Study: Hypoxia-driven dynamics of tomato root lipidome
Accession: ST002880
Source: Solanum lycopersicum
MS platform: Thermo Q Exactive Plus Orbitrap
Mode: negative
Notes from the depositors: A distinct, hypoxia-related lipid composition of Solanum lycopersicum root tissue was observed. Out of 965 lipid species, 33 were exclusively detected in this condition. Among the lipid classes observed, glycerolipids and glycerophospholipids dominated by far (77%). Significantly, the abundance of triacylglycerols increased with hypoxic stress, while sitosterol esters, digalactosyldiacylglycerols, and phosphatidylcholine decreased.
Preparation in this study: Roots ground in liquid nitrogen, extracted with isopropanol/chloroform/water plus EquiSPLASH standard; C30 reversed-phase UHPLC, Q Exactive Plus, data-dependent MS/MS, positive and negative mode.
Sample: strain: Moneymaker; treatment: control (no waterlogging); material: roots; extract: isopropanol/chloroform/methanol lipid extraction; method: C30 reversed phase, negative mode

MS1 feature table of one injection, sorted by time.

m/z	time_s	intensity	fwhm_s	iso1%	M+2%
115.879	1145	1.8e5	8	-	-
115.916	1145	1.6e5	10	-	-
116.923	1145	1.2e5	41	-	-
728.524	1145	7.0e4	10	-	-
158.892	1147	5.8e4	10	-	-
842.637	1148	3.6e5	11	56	-
796.586	1148	9.5e4	13	55	-
127.039	1148	7.8e4	10	-	-
113.988	1153	6.6e5	19	-	-
158.968	1153	1.6e5	21	-	-
112.990	1153	9.2e4	13	-	-
597.189	1155	2.2e5	41	34	-
112.998	1155	7.8e4	29	-	-
551.199	1156	1.0e5	91	-	-
134.921	1158	3.0e5	40	-	-
113.024	1159	2.5e5	8	-	-
158.968	1159	1.6e5	32	-	-
115.916	1159	1.6e5	18	-	-
668.584	1159	1.0e5	10	44	-
736.572	1159	5.6e4	8	-	-
176.913	1161	2.0e5	6	-	-
115.941	1161	1.0e5	53	-	-
112.990	1161	9.0e4	14	-	-
115.925	1161	7.8e4	33	-	-
116.969	1161	7.5e4	24	-	-
100.925	1163	6.1e5	26	-	-
868.607	1164	8.8e4	11	66	-
158.892	1166	6.4e4	13	-	-
112.980	1167	2.0e5	48	-	-
115.915	1167	1.7e5	57	-	-
144.916	1167	9.8e4	37	-	-
874.663	1169	1.2e5	11	54	-
143.070	1171	1.3e5	153	-	-
112.946	1171	1.2e5	17	-	-
115.880	1171	9.9e4	22	-	-
158.911	1171	7.4e4	22	-	-
112.998	1171	6.8e4	8	-	-
112.981	1172	2.1e5	22	-	-
145.926	1172	2.0e5	306	-	-
144.980	1175	7.5e4	19	-	-
698.595	1177	5.4e5	11	39	15
766.582	1177	3.5e5	8	39	-
812.572	1177	2.8e5	11	57	22
884.640	1177	2.0e5	13	54	-
115.941	1177	1.1e5	13	-	-
652.589	1177	5.7e4	10	-	-
112.997	1178	8.4e4	6	-	-
100.945	1178	6.9e4	78	-	-
167.070	1178	5.7e4	41	-	-
587.426	1180	1.9e5	14	38	-
856.607	1180	6.5e4	11	-	-
158.968	1182	1.6e5	43	-	-
842.592	1183	1.7e5	13	58	-
410.843	1183	6.7e4	11	-	-
115.924	1185	1.7e5	80	-	-
655.413	1188	1.2e5	16	42	-
116.931	1188	1.0e5	69	-	-
701.403	1188	6.9e4	14	-	-
872.639	1190	1.9e5	11	56	-
100.925	1191	6.2e5	18	-	-
112.980	1191	2.0e5	21	-	-
127.039	1191	9.0e4	18	-	-
112.945	1193	2.4e5	57	-	-
112.981	1193	2.1e5	19	-	-
116.924	1193	1.3e5	51	-	-
856.653	1193	9.7e4	10	-	-
116.034	1193	6.9e4	21	-	-
771.515	1193	6.8e4	14	57	-
111.007	1193	5.6e4	91	-	-
941.697	1194	3.5e5	11	70	23
987.702	1194	1.9e5	10	88	30
826.598	1194	1.9e5	11	48	14
115.915	1194	1.5e5	13	-	-
130.928	1196	4.3e5	88	-	-
210.916	1196	2.2e5	316	-	-
112.988	1199	1.9e5	152	-	-
112.998	1201	7.6e4	43	-	-
113.023	1202	2.8e5	40	-	-
784.587	1202	2.1e5	11	57	-
998.721	1202	1.1e5	8	68	-
840.613	1202	9.0e4	10	69	-
115.915	1204	1.4e5	29	-	-
112.990	1204	8.9e4	48	-	-
115.915	1209	1.4e5	22	-	-
723.580	1209	6.3e4	6	-	-
112.980	1214	2.0e5	18	-	-
112.946	1214	1.9e5	22	-	-
160.892	1214	1.4e5	113	-	-
115.880	1215	1.5e5	22	-	-
246.824	1215	8.3e4	56	-	-
244.823	1215	7.1e4	57	-	-
467.447	1215	5.7e4	32	-	-
336.856	1217	3.5e5	239	15	49
334.855	1217	3.1e5	49	-	-
335.856	1217	2.1e5	77	-	-
274.896	1217	1.9e5	38	-	-
417.876	1217	1.6e5	105	43	-
188.887	1217	1.4e5	257	-	-
242.906	1217	1.4e5	21	-	-
135.894	1217	1.3e5	49	-	-
